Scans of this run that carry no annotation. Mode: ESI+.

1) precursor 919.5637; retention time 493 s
506.2654 16
551.2605 23
563.2638 17
578.2890 26
579.2945 15
591.2579 53
622.2814 22
901.5584 18
902.5567 17
919.5634 100

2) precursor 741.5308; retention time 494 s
123.0129 1
420.2064 2
421.2173 2
456.1806 1
569.4552 2
589.4853 1
655.4933 22
656.4976 9
657.4912 2
741.5309 100

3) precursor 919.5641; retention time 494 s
551.2662 16
563.2631 23
578.2888 30
579.2870 17
591.2587 51
592.2686 20
622.2784 29
677.3020 17
901.5496 28
919.5625 100

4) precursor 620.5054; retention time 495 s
207.1204 38
310.2040 16
393.9632 27
415.9659 13
455.9834 17
475.9913 24
477.9835 40
540.0037 100
541.0089 13
558.0148 38

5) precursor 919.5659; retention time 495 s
563.2611 21
578.2872 22
591.2616 65
592.2636 31
622.2770 31
623.2820 15
677.3026 25
901.5469 17
902.5622 19
919.5681 100

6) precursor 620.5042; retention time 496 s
207.1191 46
310.2052 18
393.9655 24
413.9703 12
455.9804 12
475.9885 22
477.9856 38
540.0048 100
558.0150 25
620.4990 15

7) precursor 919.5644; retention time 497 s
551.2617 20
563.2699 19
578.2943 26
591.2598 88
592.2573 35
622.2817 25
677.3011 32
678.3024 20
901.5508 19
919.5643 100

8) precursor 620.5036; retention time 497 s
207.1203 29
310.2051 21
393.9635 25
415.9626 12
455.9802 19
475.9883 18
477.9861 38
540.0034 100
541.0071 13
558.0137 27

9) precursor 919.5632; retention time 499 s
551.2667 14
578.2853 15
591.2601 100
592.2607 37
659.2828 16
677.2983 39
678.3049 18
902.5612 13
917.5768 14
919.5674 78

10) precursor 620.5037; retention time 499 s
207.1189 31
310.2057 13
331.9444 14
393.9637 19
455.9800 18
475.9882 15
477.9842 37
540.0032 100
541.0070 13
558.0140 26

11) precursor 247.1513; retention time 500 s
83.0290 3
107.0333 11
124.0607 100
125.0622 8
148.0631 20
165.0908 13
189.0943 3

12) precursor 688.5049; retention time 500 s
120.0150 3
392.1875 25
393.1926 10
394.1876 8
685.4386 40
685.5426 3
686.4408 23
686.5759 3
686.6542 4
688.5043 100

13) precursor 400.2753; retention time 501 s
398.2593 4
400.2752 100

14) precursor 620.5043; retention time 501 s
207.1185 17
331.9417 12
393.9633 17
413.9721 13
415.9665 14
455.9791 15
475.9899 23
477.9830 42
540.0030 100
558.0124 29

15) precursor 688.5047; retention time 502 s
124.9955 2
392.1882 25
393.1904 5
394.1887 8
395.1835 3
685.4365 28
686.4407 15
686.5704 3
686.6551 2
688.5040 100

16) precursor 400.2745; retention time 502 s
399.2626 11
399.3001 11
400.2745 100

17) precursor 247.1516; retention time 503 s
83.0280 4
107.0322 12
124.0602 100
125.0637 4
148.0634 25
149.0669 2
165.0907 7
189.0938 2
206.1212 2

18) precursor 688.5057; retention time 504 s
123.0154 2
392.1881 24
393.1943 5
394.1872 9
408.1829 2
685.4402 25
685.6347 2
686.4404 14
686.5641 3
688.5053 100

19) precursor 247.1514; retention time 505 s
83.0284 3
107.0314 12
124.0611 100
125.0648 2
148.0623 24
165.0929 8

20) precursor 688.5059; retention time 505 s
308.1640 5
392.1885 27
393.1917 7
394.1912 12
685.4378 35
685.6641 2
686.4430 21
686.5759 3
686.6888 2
688.5058 100

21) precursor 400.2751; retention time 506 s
399.2612 6
399.2988 11
400.2758 100

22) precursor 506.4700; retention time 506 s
364.2920 2
434.3721 12
435.3708 3
437.1940 3
504.4509 1
506.4679 100

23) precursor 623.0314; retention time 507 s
331.9441 17
393.9640 25
413.9706 18
415.9660 12
455.9828 18
475.9869 15
477.9842 37
540.0037 89
558.0149 31
623.0310 100

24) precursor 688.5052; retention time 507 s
120.0146 4
356.2125 3
392.1877 24
393.1899 5
394.1895 8
395.1871 3
685.4372 25
686.4408 18
686.6207 3
688.5063 100

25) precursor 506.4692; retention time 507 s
137.0343 1
307.1387 2
322.2413 2
378.3121 1
434.3723 14
435.3745 4
436.3839 2
437.1912 2
506.4693 100

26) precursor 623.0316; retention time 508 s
331.9445 17
393.9640 22
413.9719 15
415.9674 17
455.9824 19
475.9910 18
477.9861 32
540.0030 100
558.0158 33
623.0303 98

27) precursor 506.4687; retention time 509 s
196.9760 1
322.2458 2
364.2994 1
434.3727 14
435.3771 5
436.3828 1
437.1893 3
445.3279 1
504.3557 1
506.4680 100

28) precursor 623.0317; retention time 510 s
393.9627 26
413.9702 14
415.9661 11
455.9815 19
475.9893 18
477.9870 35
540.0024 77
558.0148 26
620.3877 14
623.0318 100

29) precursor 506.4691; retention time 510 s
134.0719 2
193.0671 2
246.2052 1
364.2952 2
378.3044 1
434.3725 15
435.3731 5
436.3779 2
437.1921 2
506.4693 100

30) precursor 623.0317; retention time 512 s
393.9641 20
413.9723 16
415.9668 10
455.9812 19
475.9922 22
477.9850 37
540.0029 91
558.0138 29
620.3870 11
623.0317 100

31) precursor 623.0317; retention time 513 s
331.9426 13
393.9625 23
413.9692 22
415.9670 14
455.9834 16
475.9885 26
477.9852 37
540.0030 84
558.0157 34
623.0323 100

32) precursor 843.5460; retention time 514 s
503.2397 38
504.2427 13
505.2439 3
521.2535 8
564.2297 2
565.2438 100
566.2455 34
567.2477 9
568.2723 3
843.5504 9

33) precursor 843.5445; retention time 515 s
503.2408 54
504.2413 15
505.2490 4
521.2524 15
522.2590 7
564.2351 3
565.2410 100
566.2479 48
567.2483 8
843.5549 10

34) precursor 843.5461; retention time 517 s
503.2398 45
504.2433 17
505.2525 3
521.2532 11
522.2566 4
564.2448 3
565.2422 100
566.2476 33
567.2516 9
843.5476 10

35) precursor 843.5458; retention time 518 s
503.2406 45
504.2444 21
505.2476 4
521.2535 8
522.2540 6
564.2380 4
565.2432 100
566.2465 43
567.2489 5
843.5461 16

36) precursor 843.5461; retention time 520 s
491.1943 3
503.2418 54
504.2448 18
521.2545 14
522.2568 6
564.2372 2
565.2428 100
566.2469 40
567.2460 6
843.5504 11

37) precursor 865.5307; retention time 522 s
499.2475 6
543.2344 7
587.2256 100
588.2299 31
589.2366 6
593.2756 7
605.2343 7
606.2380 4
865.5247 31

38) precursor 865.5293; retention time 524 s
90.9464 5
543.2318 9
587.2264 100
588.2282 35
589.2307 5
592.2577 3
593.2670 12
605.2411 10
606.2398 4
865.5331 31

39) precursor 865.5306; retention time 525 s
533.2561 5
543.2382 6
587.1328 3
587.2283 100
588.2307 38
589.2305 8
593.2813 12
605.2401 9
606.2329 5
865.5286 31

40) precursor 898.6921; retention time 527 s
545.2177 4
591.2642 14
592.2615 5
602.3842 4
605.2371 9
606.2401 7
607.2545 9
623.2646 4
641.2751 4
898.6915 100

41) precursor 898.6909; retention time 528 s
248.1115 3
362.1801 2
591.2577 5
602.3787 7
603.3774 3
605.2343 5
606.2426 3
607.2528 3
623.2888 7
898.6906 100

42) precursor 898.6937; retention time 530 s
248.1111 3
362.1857 3
479.2684 2
591.2615 4
602.3752 4
605.2354 3
607.2537 2
623.2657 3
624.2802 2
898.6921 100

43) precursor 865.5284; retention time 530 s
500.2410 3
543.2332 6
544.2447 2
587.2269 100
588.2297 44
589.2375 9
593.2812 3
605.2371 9
865.5308 25

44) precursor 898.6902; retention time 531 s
248.1117 3
362.1842 3
489.2956 2
591.2566 6
602.3772 5
603.3846 2
605.2351 4
607.2574 2
623.2833 3
898.6903 100

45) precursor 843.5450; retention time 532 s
503.2410 49
504.2432 17
505.2444 2
521.2541 8
522.2540 4
565.2427 100
566.2475 33
567.2505 6
843.5430 14

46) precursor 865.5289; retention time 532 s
499.2397 4
500.2452 3
543.2379 4
587.2252 100
588.2263 36
589.2347 9
593.2793 4
605.2407 10
606.2338 5
865.5259 26

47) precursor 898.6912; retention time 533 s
248.1104 3
362.1890 2
479.2649 2
591.2592 4
602.3724 5
603.3869 2
623.2535 2
623.2925 2
658.5021 2
898.6904 100

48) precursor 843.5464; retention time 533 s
503.2415 50
504.2442 17
505.2476 4
521.2528 13
522.2556 3
565.2428 100
566.2468 37
567.2520 8
843.5458 12

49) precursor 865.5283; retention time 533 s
499.2446 3
500.2469 2
543.2424 2
587.2264 100
588.2289 40
589.2324 9
593.2694 3
605.2358 12
606.2408 4
865.5284 31

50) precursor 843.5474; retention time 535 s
503.2412 49
504.2441 17
505.2438 3
521.2532 9
522.2552 5
564.2326 2
565.2427 100
566.2465 41
567.2484 8
843.5464 16

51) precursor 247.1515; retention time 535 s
107.0327 2
124.0603 100
125.0637 5
148.0641 20
165.0925 11

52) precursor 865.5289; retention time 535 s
499.2505 3
543.2384 5
587.2263 100
588.2294 36
589.2315 10
593.2723 3
605.2360 9
606.2396 2
865.5280 31

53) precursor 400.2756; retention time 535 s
399.2657 10
399.3016 16
400.2759 100

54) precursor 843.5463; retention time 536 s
503.2412 45
504.2437 17
505.2449 3
521.2507 11
522.2567 4
565.2427 100
566.2461 40
567.2484 8
843.5460 12

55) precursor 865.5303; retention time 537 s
499.2425 3
543.2363 3
587.2267 100
588.2273 42
589.2303 8
593.2754 3
605.2384 9
606.2392 3
865.5269 25

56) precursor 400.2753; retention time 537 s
399.2641 11
399.2957 21
400.2748 100

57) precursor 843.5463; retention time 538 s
503.2405 49
504.2433 15
505.2436 3
521.2536 11
522.2568 3
564.2342 3
565.2432 100
566.2464 37
567.2486 7
843.5485 15

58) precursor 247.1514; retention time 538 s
83.0285 4
107.0327 11
124.0605 100
125.0603 3
148.0637 28
149.0629 4
165.0901 10
189.0953 6

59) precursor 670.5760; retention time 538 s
167.0476 3
283.2505 6
311.2820 8
342.1960 3
374.2586 41
375.2660 9
376.2734 3
668.5706 10
668.6234 5
670.5750 100

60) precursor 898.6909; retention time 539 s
248.1108 4
362.1850 3
475.2753 2
479.2663 2
489.2923 2
602.3757 6
603.3782 3
658.5029 2
785.6061 1
898.6899 100

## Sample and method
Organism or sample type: Moorena bouillonii
Instrument: impact HD
Setting: Papua New Guinea
Latitude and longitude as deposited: 5.43 S, 150.10 E
Material: cyanobacterial biomass
Extract: dichloromethane-methanol (2:1)
Shrimp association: shrimp
Study: Moorena bouillonii extracts
